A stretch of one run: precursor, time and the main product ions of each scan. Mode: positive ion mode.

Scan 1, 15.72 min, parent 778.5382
strong (>30%): 183.9777
medium (5-30%): 207.9065 570.5737 571.5814 679.5750 690.4211 691.4316 718.3661 719.3569
weak (<5%): 592.4694 593.4758

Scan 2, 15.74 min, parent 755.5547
strong (>30%): 184.0736
medium (5-30%): 185.0772 186.0781 571.5518

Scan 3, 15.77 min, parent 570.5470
strong (>30%): 225.1024 272.2466 514.1891 553.3704
medium (5-30%): 135.0082 254.2578 271.2599 328.2918 371.1651 458.1090 478.3469 496.4667 513.2567 552.4359

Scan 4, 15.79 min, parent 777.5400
strong (>30%): 207.9984 570.5479
medium (5-30%): 120.9662 184.0737 592.5295
weak (<5%): 146.9820

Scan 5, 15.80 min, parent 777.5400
strong (>30%): 207.9245 570.5181 592.4928 690.4876 717.4013 718.3997
medium (5-30%): 184.0109 593.5287 594.4937 610.6624 679.5556 689.6547
weak (<5%): 461.2448 759.5814

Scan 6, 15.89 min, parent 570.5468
strong (>30%): 225.1260 272.2446
medium (5-30%): 123.1055 134.9829 149.0280 207.1148 254.2156 328.3537 496.4534
weak (<5%): 120.9850 151.0726

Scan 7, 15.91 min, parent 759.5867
strong (>30%): 184.0857 281.0203 429.1419 503.0269 503.9359 570.5873 571.4872 574.6311 618.7495 699.4670 700.4954 701.5230 741.4196 742.5128

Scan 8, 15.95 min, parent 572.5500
strong (>30%): 225.1817 226.1903 272.3198 273.3226
medium (5-30%): 123.0683 135.0466 136.0472 149.0803 254.2839 255.2841 274.3112 328.3539 329.3419 497.5087

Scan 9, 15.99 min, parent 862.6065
strong (>30%): 802.5021 804.6216
medium (5-30%): 698.5762 777.4791
weak (<5%): 803.5900 845.4769

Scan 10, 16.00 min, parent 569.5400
strong (>30%): 225.1741 272.3004
medium (5-30%): 123.0437 135.0229 149.1009 207.1543 254.3042 328.3567 496.4815
weak (<5%): 121.0393 137.0849

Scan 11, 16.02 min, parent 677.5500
strong (>30%): 184.0111 185.0213
medium (5-30%): 186.0079 659.5052

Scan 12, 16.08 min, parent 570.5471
strong (>30%): 225.1648 272.2925
medium (5-30%): 123.0366 135.0457 137.0428 149.0303 226.2552 254.3009 273.2852 328.3266 496.5089 497.5873
weak (<5%): 121.0739 207.1170

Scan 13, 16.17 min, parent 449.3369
strong (>30%): 140.1763 148.9624 169.9547 188.0426 330.9904 357.2531

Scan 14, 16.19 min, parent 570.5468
strong (>30%): 225.1121 272.2646 553.3639
medium (5-30%): 120.9939 123.0487 134.9754 137.0553 148.9832 207.1877 254.2599 371.2179 478.4459 496.5249 552.3532

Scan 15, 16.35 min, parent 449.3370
strong (>30%): 431.2983 432.3749 433.1112 440.4988
medium (5-30%): 289.2411 317.2956 337.2202 370.2482 386.8912 389.2060 391.2004 403.2134 413.3832 419.1709

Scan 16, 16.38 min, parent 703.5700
strong (>30%): 184.0108
medium (5-30%): 184.9947 186.0201 684.6066 685.5439

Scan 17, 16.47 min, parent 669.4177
strong (>30%): 611.4349
medium (5-30%): 311.2390 544.5316 545.5345 599.4355 624.5425 650.8829 651.7416

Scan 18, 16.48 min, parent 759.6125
strong (>30%): 184.0737
medium (5-30%): 104.1069 185.0774 500.3012 576.4963
weak (<5%): 119.1494 274.2796 299.0634 303.8486 515.4894

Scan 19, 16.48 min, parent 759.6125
strong (>30%): 576.4120 620.6794 700.4432 701.5431 729.7474
medium (5-30%): 184.0611 500.5323 503.3043 504.2200 618.4222 699.5419 730.7868 741.7038 742.4155

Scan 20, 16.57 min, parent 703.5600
strong (>30%): 184.0018 184.9763
medium (5-30%): 186.0252 685.5537

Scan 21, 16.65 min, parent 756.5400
strong (>30%): 184.0735
medium (5-30%): 185.0770 186.0778

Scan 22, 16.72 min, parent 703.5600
strong (>30%): 183.9491
medium (5-30%): 184.9480 185.9814 684.5359 685.4927

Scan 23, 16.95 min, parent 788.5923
strong (>30%): 730.5284
medium (5-30%): 184.0471 603.5391

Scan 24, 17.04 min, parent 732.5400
strong (>30%): 184.0432
medium (5-30%): 185.0101 186.0513 591.6263

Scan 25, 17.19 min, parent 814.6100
strong (>30%): 629.4604 756.4850
medium (5-30%): 627.5025 628.5143 755.4033

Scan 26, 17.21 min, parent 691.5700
strong (>30%): 184.0736
medium (5-30%): 185.0771 186.0779

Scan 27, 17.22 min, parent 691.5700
strong (>30%): 183.9966 184.9956
medium (5-30%): 185.9827 673.5441
weak (<5%): 672.5218

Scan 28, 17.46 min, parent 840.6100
strong (>30%): 184.0735 619.4689
medium (5-30%): 146.9820 478.3300 524.3132 597.4827 622.2835 657.4853 743.4629 759.4291 818.5023
weak (<5%): 282.0408 313.2724

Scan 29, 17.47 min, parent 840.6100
strong (>30%): 781.4431 782.5643 802.4632
medium (5-30%): 183.9670 653.5135 655.4990 657.3442 803.4434
weak (<5%): 654.6921

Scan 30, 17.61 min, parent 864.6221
strong (>30%): 806.5460
medium (5-30%): 502.2964 679.5862 779.5942 804.5367
weak (<5%): 805.4139

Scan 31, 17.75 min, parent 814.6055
strong (>30%): 184.0734 502.3301
medium (5-30%): 124.9993 503.3339 504.3459 505.3474 524.3138 525.3190 629.5466
weak (<5%): 104.1067 341.1783 417.4713 598.0598 599.4996

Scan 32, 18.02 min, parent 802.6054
strong (>30%): 743.4194 744.5051
medium (5-30%): 619.3990 742.5102
weak (<5%): 503.3503 682.3375

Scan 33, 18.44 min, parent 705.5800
strong (>30%): 184.0733
medium (5-30%): 185.0769 186.0777
weak (<5%): 124.9997

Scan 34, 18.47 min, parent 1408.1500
strong (>30%): 703.5789 704.5669 886.6162 887.6597
medium (5-30%): 705.5681 888.6295
weak (<5%): 717.5096

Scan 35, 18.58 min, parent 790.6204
strong (>30%): 183.9950 732.4867
medium (5-30%): 524.2653

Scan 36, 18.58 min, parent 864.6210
strong (>30%): 733.6657 806.6325
medium (5-30%): 679.5198 732.5500 804.6550 805.5927 846.6324

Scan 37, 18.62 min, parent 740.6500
strong (>30%): 183.9862
medium (5-30%): 184.9960 185.9738 710.7209 722.6891

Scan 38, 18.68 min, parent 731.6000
strong (>30%): 184.0735
medium (5-30%): 185.0770 186.0778

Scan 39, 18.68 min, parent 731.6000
strong (>30%): 184.0009
medium (5-30%): 184.9731 186.0813 713.5627

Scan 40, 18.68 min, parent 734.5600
strong (>30%): 184.0168
medium (5-30%): 185.0216 186.0329
weak (<5%): 350.2216

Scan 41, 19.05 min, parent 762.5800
strong (>30%): 184.0736 185.0772 186.0780
medium (5-30%): 187.0814
weak (<5%): 124.9998

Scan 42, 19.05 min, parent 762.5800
strong (>30%): 184.0348 185.0476 186.0447
medium (5-30%): 187.0705

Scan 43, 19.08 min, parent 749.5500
strong (>30%): 390.3492 391.3016 731.6123
medium (5-30%): 359.3543 360.3834 389.3302 461.7509

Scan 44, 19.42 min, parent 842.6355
strong (>30%): 184.0732 659.5004
medium (5-30%): 146.9816 248.7652 266.8982 274.8324 329.8686 404.8758 527.2339 637.5218
weak (<5%): 144.1537 188.8308 230.0576 430.8662

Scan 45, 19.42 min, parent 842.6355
strong (>30%): 783.4041 784.5118
medium (5-30%): 657.4943 659.4391

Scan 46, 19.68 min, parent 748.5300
strong (>30%): 364.1889 385.1927
medium (5-30%): 184.0083 730.4344
weak (<5%): 266.2179

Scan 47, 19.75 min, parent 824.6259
strong (>30%): 184.0680 765.4200 766.6076
medium (5-30%): 764.5123
weak (<5%): 641.5957

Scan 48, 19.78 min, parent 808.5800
strong (>30%): 184.0009 748.4493
medium (5-30%): 624.4904 747.5256 749.4333

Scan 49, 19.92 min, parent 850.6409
strong (>30%): 184.0736 667.5847
medium (5-30%): 90.0962 112.9233 170.9608 185.0751 238.1261 274.7659 346.3505 447.5305 530.2478 566.1553 666.5647 732.0726

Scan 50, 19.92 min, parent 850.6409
strong (>30%): 791.5616 792.5709
medium (5-30%): 183.9486 464.3888 609.2992 627.5745 667.5533 765.6090 780.7054 790.5079 807.4681 814.4222 830.8608 832.6356

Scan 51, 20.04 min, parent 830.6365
strong (>30%): 146.9821 184.0735 647.4972
medium (5-30%): 185.0764 197.9438 207.0299 238.8795 317.7242 397.3420 434.0839 610.0535 625.5159 660.2600
weak (<5%): 379.6729

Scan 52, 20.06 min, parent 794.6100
strong (>30%): 184.0172 735.4449
medium (5-30%): 611.4914

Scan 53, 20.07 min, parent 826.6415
strong (>30%): 184.0682 767.4968 768.5371
medium (5-30%): 462.2208 463.4565 559.6357 603.5282 643.3455 729.5156 764.6941 766.5851 793.3400 808.7204 823.5708

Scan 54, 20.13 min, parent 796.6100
strong (>30%): 184.0385
medium (5-30%): 185.0097 736.5274
weak (<5%): 737.5291

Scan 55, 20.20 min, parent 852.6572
strong (>30%): 793.5455 794.5312
medium (5-30%): 506.4050 550.1710 552.2791 710.4069 769.4101 770.8590 776.5825 784.4807 789.4913 792.6509 834.8276 835.6150

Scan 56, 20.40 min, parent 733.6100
strong (>30%): 184.0107
medium (5-30%): 184.9854 186.0327 715.6243

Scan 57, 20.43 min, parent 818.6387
strong (>30%): 183.9991 760.5555
medium (5-30%): 759.5402

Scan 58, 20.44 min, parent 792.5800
strong (>30%): 183.9946 733.4609
medium (5-30%): 524.2428 734.4924
weak (<5%): 651.5535

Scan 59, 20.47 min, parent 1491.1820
strong (>30%): 731.5535 760.5621 943.5980
medium (5-30%): 774.5936

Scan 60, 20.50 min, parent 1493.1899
strong (>30%): 731.6427 732.6448 760.5998 761.6144 762.6240 943.5992 944.6592 945.6476
medium (5-30%): 733.6190 775.7216
weak (<5%): 746.6768 776.6705

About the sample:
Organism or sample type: Homo sapiens
Acquired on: LTQ Velos ETD
Preparation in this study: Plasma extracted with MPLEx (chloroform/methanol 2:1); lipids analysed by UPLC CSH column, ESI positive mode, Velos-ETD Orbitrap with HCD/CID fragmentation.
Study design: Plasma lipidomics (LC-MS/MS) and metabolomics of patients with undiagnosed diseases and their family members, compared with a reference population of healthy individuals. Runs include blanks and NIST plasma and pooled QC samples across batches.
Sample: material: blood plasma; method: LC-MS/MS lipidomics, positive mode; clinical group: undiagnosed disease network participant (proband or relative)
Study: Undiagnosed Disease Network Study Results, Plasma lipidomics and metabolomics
